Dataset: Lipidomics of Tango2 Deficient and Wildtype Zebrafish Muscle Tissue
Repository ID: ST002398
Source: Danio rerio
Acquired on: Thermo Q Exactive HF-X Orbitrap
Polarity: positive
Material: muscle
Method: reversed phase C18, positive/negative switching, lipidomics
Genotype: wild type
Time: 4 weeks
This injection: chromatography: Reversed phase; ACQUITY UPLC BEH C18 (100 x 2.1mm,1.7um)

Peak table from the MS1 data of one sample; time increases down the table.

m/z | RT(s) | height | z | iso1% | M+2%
895.682 | 763 | 3.5e7 | - | - | -
828.693 | 763 | 3.3e7 | 1 | 50 | 16
822.661 | 763 | 3.1e7 | - | - | -
834.701 | 763 | 2.3e7 | 1 | 50 | -
619.472 | 763 | 2.3e7 | 1 | 43 | -
933.638 | 763 | 2.3e7 | 1 | 66 | 31
541.425 | 763 | 1.9e7 | 1 | 37 | -
828.649 | 763 | 1.5e7 | 1 | 55 | -
687.629 | 763 | 1.2e7 | 1 | 52 | -
600.608 | 763 | 1.1e7 | - | - | -
968.735 | 763 | 6.6e6 | 1 | 76 | -
1515.270 | 763 | 6.0e6 | 1 | 91 | -
1500.300 | 763 | 5.9e6 | - | - | -
692.655 | 763 | 4.2e6 | - | - | -
252.269 | 763 | 3.6e6 | - | - | -
385.330 | 763 | 3.4e6 | - | - | -
805.635 | 763 | 3.1e6 | - | - | -
523.472 | 763 | 2.7e6 | - | - | -
883.622 | 765 | 4.7e7 | 1 | 61 | 25
918.719 | 765 | 1.6e7 | 1 | 51 | -
617.457 | 765 | 1.4e7 | 1 | 43 | -
797.690 | 765 | 1.0e7 | - | - | -
904.743 | 765 | 6.1e6 | - | - | -
905.745 | 765 | 6.0e6 | - | - | -
947.776 | 765 | 5.7e6 | - | - | -
914.774 | 765 | 5.6e6 | - | - | -
778.608 | 765 | 5.4e6 | - | - | -
772.649 | 765 | 5.3e6 | - | - | -
827.656 | 765 | 5.3e6 | - | - | -
539.410 | 765 | 4.0e6 | - | - | -
820.704 | 766 | 3.4e7 | - | - | -
821.707 | 766 | 3.2e7 | 1 | 48 | 14
948.740 | 766 | 2.7e7 | 1 | 61 | 20
841.633 | 766 | 2.5e7 | 1 | 63 | -
962.724 | 766 | 2.2e7 | 1 | 67 | 28
920.711 | 766 | 2.1e7 | 1 | 58 | -
658.649 | 766 | 1.3e7 | 1 | 43 | -
886.750 | 766 | 1.3e7 | 1 | 66 | -
808.646 | 766 | 1.2e7 | 1 | 64 | -
1276.245 | 766 | 9.7e6 | 1 | 86 | -
